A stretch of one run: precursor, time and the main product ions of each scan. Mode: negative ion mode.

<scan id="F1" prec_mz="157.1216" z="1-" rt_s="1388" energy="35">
<mass>157.122 113.059 134.971 131.890 51.900</mass>
<relInt>100 7 5 3 2</relInt>
</scan>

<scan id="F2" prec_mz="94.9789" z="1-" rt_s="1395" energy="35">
<mass>76.968 94.979</mass>
<relInt>100 46</relInt>
</scan>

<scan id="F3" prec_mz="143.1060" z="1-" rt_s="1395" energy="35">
<mass>143.106 99.043 78.998 99.924 134.049 65.979 99.080 111.891</mass>
<relInt>100 9 8 5 5 5 5 4</relInt>
</scan>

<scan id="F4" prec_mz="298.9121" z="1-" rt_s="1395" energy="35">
<mass>280.902 214.913 298.913 232.924 280.932 275.693</mass>
<relInt>100 16 15 12 6 5</relInt>
</scan>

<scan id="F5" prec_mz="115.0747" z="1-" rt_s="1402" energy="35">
<mass>71.012 115.075 71.049 68.994 59.012</mass>
<relInt>100 70 14 11 5</relInt>
</scan>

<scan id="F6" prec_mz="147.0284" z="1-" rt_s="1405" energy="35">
<mass>147.027 85.028 127.026</mass>
<relInt>100 41 37</relInt>
</scan>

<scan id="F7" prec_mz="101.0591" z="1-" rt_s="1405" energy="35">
<mass>101.059 56.994 60.992 99.041</mass>
<relInt>100 92 47 4</relInt>
</scan>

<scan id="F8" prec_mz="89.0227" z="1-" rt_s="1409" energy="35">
<mass>89.023 73.010 59.012 71.012</mass>
<relInt>100 4 4 3</relInt>
</scan>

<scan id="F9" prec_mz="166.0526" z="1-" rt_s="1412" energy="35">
<mass>166.053 79.956 68.994 80.963</mass>
<relInt>100 35 8 3</relInt>
</scan>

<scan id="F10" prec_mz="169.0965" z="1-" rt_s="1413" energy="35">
<mass>169.097 125.096 157.014 71.012 57.033 84.865</mass>
<relInt>100 5 4 3 3 3</relInt>
</scan>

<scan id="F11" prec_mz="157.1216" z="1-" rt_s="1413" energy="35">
<mass>157.122 113.059 134.972 97.064</mass>
<relInt>100 11 6 2</relInt>
</scan>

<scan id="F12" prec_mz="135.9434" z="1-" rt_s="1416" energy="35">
<mass>109.940 135.943</mass>
<relInt>100 68</relInt>
</scan>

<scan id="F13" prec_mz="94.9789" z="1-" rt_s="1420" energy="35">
<mass>76.968 94.979</mass>
<relInt>100 45</relInt>
</scan>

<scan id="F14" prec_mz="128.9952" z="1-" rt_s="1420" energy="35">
<mass>128.995 58.992 68.994 85.028</mass>
<relInt>100 82 63 8</relInt>
</scan>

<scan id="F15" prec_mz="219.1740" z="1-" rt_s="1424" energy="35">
<mass>219.174 219.209 219.085 219.129 219.251 219.116</mass>
<relInt>100 1 1 1 1 1</relInt>
</scan>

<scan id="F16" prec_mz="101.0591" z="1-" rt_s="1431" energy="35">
<mass>101.059 56.994 60.992 99.041</mass>
<relInt>100 85 45 6</relInt>
</scan>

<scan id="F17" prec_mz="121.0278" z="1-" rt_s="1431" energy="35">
<mass>121.028 94.991 93.033 94.028</mass>
<relInt>100 72 40 7</relInt>
</scan>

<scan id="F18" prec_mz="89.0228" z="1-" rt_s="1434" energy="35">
<mass>89.023 73.010 71.012 84.115 59.013</mass>
<relInt>100 5 4 3 2</relInt>
</scan>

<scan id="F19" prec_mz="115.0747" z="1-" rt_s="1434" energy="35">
<mass>71.012 115.075 68.994 71.049 59.012</mass>
<relInt>100 75 16 15 6</relInt>
</scan>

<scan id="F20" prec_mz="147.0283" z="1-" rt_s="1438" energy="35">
<mass>147.028 129.071 61.987</mass>
<relInt>100 58 46</relInt>
</scan>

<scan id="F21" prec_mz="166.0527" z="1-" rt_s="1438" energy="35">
<mass>166.053 79.956 68.994 80.964</mass>
<relInt>100 35 7 3</relInt>
</scan>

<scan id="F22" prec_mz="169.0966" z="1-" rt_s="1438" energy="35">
<mass>169.097 125.096 71.012 142.123 81.903 134.829</mass>
<relInt>100 12 6 4 3 2</relInt>
</scan>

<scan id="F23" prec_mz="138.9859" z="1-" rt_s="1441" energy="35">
<mass>113.933 91.242 73.028 85.282 79.153 56.094 78.425 72.936 54.742</mass>
<relInt>100 33 30 29 29 28 26 26 23</relInt>
</scan>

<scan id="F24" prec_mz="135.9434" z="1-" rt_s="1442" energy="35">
<mass>109.940 135.943</mass>
<relInt>100 60</relInt>
</scan>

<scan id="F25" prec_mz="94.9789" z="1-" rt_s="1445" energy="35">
<mass>76.968 94.979</mass>
<relInt>100 44</relInt>
</scan>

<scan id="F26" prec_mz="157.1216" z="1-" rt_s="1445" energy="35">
<mass>157.122 113.059 134.971 82.001 150.140</mass>
<relInt>100 11 2 2 2</relInt>
</scan>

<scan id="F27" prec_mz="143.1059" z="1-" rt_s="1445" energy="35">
<mass>143.106 99.043 59.012 83.049 73.028</mass>
<relInt>100 14 5 4 4</relInt>
</scan>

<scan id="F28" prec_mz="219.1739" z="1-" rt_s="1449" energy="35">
<mass>219.174 133.064</mass>
<relInt>100 1</relInt>
</scan>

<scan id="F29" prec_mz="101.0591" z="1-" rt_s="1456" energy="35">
<mass>101.059 56.994 60.992 99.041</mass>
<relInt>100 78 44 4</relInt>
</scan>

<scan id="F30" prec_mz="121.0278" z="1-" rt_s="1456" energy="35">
<mass>121.028 93.033 94.991 82.041 94.036</mass>
<relInt>100 39 38 6 6</relInt>
</scan>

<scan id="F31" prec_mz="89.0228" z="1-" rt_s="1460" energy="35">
<mass>89.023 73.010 59.012 71.012 67.027</mass>
<relInt>100 6 3 3 3</relInt>
</scan>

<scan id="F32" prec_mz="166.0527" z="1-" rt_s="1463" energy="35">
<mass>166.053 79.956 68.994 80.964</mass>
<relInt>100 37 8 4</relInt>
</scan>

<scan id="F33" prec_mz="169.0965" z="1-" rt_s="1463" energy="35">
<mass>169.097 71.012 125.095 84.940</mass>
<relInt>100 8 8 3</relInt>
</scan>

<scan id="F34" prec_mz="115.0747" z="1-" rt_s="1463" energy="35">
<mass>71.012 115.075 71.049 68.994 59.012 60.982 64.054</mass>
<relInt>100 88 22 9 8 5 5</relInt>
</scan>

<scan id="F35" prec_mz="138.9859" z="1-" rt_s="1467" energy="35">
<mass>113.933 91.244 110.411 85.852</mass>
<relInt>100 50 44 40</relInt>
</scan>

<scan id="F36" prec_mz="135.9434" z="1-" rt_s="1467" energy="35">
<mass>109.940 135.943 94.979</mass>
<relInt>100 69 4</relInt>
</scan>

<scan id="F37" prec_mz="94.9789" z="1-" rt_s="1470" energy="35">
<mass>76.968 94.979</mass>
<relInt>100 47</relInt>
</scan>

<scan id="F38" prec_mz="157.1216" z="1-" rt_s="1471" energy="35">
<mass>157.122 113.059 139.854 85.909</mass>
<relInt>100 9 2 2</relInt>
</scan>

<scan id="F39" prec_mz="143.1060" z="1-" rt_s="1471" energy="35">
<mass>143.106 99.043 78.998 111.943 125.059</mass>
<relInt>100 14 4 4 4</relInt>
</scan>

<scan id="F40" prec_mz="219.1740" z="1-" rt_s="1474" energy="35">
<mass>219.174 219.084 219.130 219.114 219.252</mass>
<relInt>100 1 1 1 1</relInt>
</scan>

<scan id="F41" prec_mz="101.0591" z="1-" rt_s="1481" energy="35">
<mass>101.059 56.994 60.992 99.041</mass>
<relInt>100 74 39 5</relInt>
</scan>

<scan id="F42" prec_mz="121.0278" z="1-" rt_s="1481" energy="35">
<mass>121.028 93.033 94.991 72.878 55.916</mass>
<relInt>100 32 23 5 4</relInt>
</scan>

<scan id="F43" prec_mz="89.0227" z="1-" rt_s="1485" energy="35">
<mass>89.023 59.012 73.010 71.012</mass>
<relInt>100 6 5 4</relInt>
</scan>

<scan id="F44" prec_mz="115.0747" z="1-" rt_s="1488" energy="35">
<mass>71.012 115.075 71.049 68.994 103.917</mass>
<relInt>100 79 20 16 5</relInt>
</scan>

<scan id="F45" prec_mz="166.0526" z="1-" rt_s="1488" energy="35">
<mass>166.053 79.956 68.994 80.964 122.966</mass>
<relInt>100 36 7 3 2</relInt>
</scan>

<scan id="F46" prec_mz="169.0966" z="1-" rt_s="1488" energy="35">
<mass>169.096 125.095 71.012 82.028 72.889 146.959</mass>
<relInt>100 6 6 3 3 2</relInt>
</scan>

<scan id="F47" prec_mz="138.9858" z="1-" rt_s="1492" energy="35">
<mass>73.028 113.933 134.079 95.003 53.036 55.986</mass>
<relInt>100 81 70 68 61 55</relInt>
</scan>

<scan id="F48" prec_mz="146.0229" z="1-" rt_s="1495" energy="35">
<mass>106.018 101.021 141.068 60.926</mass>
<relInt>100 99 91 79</relInt>
</scan>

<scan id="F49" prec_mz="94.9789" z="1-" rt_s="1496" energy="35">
<mass>76.968 94.979</mass>
<relInt>100 51</relInt>
</scan>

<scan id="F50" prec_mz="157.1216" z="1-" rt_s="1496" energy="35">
<mass>157.122 113.059 113.096 73.028 54.938</mass>
<relInt>100 14 4 3 2</relInt>
</scan>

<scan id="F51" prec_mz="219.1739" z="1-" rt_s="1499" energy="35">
<mass>219.174 219.259 219.079 219.116 219.130 219.138</mass>
<relInt>100 1 1 1 1 1</relInt>
</scan>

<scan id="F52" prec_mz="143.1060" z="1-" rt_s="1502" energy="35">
<mass>143.106 99.043 78.998</mass>
<relInt>100 12 7</relInt>
</scan>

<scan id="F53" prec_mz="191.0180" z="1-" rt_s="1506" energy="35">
<mass>111.007 87.007 166.052 85.028 176.083 70.940</mass>
<relInt>100 67 46 42 20 17</relInt>
</scan>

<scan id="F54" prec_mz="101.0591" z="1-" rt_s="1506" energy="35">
<mass>101.059 56.994 60.992</mass>
<relInt>100 73 42</relInt>
</scan>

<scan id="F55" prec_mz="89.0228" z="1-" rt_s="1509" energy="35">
<mass>89.023 73.010 71.012 72.922</mass>
<relInt>100 4 4 3</relInt>
</scan>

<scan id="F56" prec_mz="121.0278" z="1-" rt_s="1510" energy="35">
<mass>121.028 93.033 94.991</mass>
<relInt>100 31 19</relInt>
</scan>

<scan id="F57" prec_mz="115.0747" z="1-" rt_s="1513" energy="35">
<mass>71.012 115.075 71.049 68.994</mass>
<relInt>100 94 22 13</relInt>
</scan>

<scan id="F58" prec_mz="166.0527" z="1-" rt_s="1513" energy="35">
<mass>166.053 79.956 68.994 80.964</mass>
<relInt>100 35 6 3</relInt>
</scan>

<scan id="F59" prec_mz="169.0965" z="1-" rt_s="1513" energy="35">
<mass>169.097 71.012 125.095 60.008 113.061</mass>
<relInt>100 9 6 2 2</relInt>
</scan>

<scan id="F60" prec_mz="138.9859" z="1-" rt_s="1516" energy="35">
<mass>73.028 91.243 113.933 83.676 99.028</mass>
<relInt>100 81 64 56 55</relInt>
</scan>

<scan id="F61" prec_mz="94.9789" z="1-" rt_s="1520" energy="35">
<mass>76.968 94.979</mass>
<relInt>100 54</relInt>
</scan>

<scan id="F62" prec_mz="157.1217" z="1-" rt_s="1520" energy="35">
<mass>157.122 113.059 97.976 85.064 64.971 52.009</mass>
<relInt>100 12 2 2 2 2</relInt>
</scan>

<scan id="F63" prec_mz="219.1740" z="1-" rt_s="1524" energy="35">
<mass>219.174 219.266 219.094 219.114 219.219</mass>
<relInt>100 1 1 1 1</relInt>
</scan>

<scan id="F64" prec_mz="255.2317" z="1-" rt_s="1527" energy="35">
<mass>255.232 86.059</mass>
<relInt>100 1</relInt>
</scan>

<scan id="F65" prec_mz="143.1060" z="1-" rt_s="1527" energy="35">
<mass>143.106 99.043 113.879 70.996 53.022 55.078</mass>
<relInt>100 10 4 4 3 3</relInt>
</scan>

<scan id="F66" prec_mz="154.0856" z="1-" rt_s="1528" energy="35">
<mass>154.086 85.003 85.821 141.681 60.829 65.777</mass>
<relInt>100 7 6 6 6 5</relInt>
</scan>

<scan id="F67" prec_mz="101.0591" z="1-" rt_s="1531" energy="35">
<mass>101.059 56.994 60.992 73.028</mass>
<relInt>100 82 43 5</relInt>
</scan>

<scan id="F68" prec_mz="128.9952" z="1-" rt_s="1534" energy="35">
<mass>128.995 58.992 68.994 85.028</mass>
<relInt>100 77 67 5</relInt>
</scan>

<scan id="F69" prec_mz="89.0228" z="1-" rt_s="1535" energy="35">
<mass>89.023 73.010 71.012</mass>
<relInt>100 4 4</relInt>
</scan>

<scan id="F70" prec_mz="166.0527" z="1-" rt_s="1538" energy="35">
<mass>166.053 79.956 68.994 80.964</mass>
<relInt>100 37 7 4</relInt>
</scan>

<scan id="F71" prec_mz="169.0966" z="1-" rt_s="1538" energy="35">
<mass>169.097 71.012 125.095 82.028 68.013 71.016 88.004 81.952</mass>
<relInt>100 9 6 3 3 2 2 2</relInt>
</scan>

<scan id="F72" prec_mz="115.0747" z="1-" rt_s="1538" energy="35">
<mass>71.012 115.075 71.049 59.012 68.994</mass>
<relInt>100 85 12 7 7</relInt>
</scan>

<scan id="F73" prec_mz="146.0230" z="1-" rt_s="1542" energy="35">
<mass>85.028 91.241 85.808 131.937 95.543 57.707 71.838 52.608 51.397</mass>
<relInt>100 93 77 66 65 62 60 57 51</relInt>
</scan>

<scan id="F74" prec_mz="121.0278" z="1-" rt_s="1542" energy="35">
<mass>121.028 93.033 94.991 94.028</mass>
<relInt>100 32 19 8</relInt>
</scan>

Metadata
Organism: Mus musculus
MS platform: Thermo Q Exactive Orbitrap
Sample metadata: genotype: Akita diabetic dam; health: diabetic pregnancy (hyperglycemic); treatment: 13C-glucose infusion of dam for 3 hours; time: embryonic day 15; material: maternal serum
Dataset: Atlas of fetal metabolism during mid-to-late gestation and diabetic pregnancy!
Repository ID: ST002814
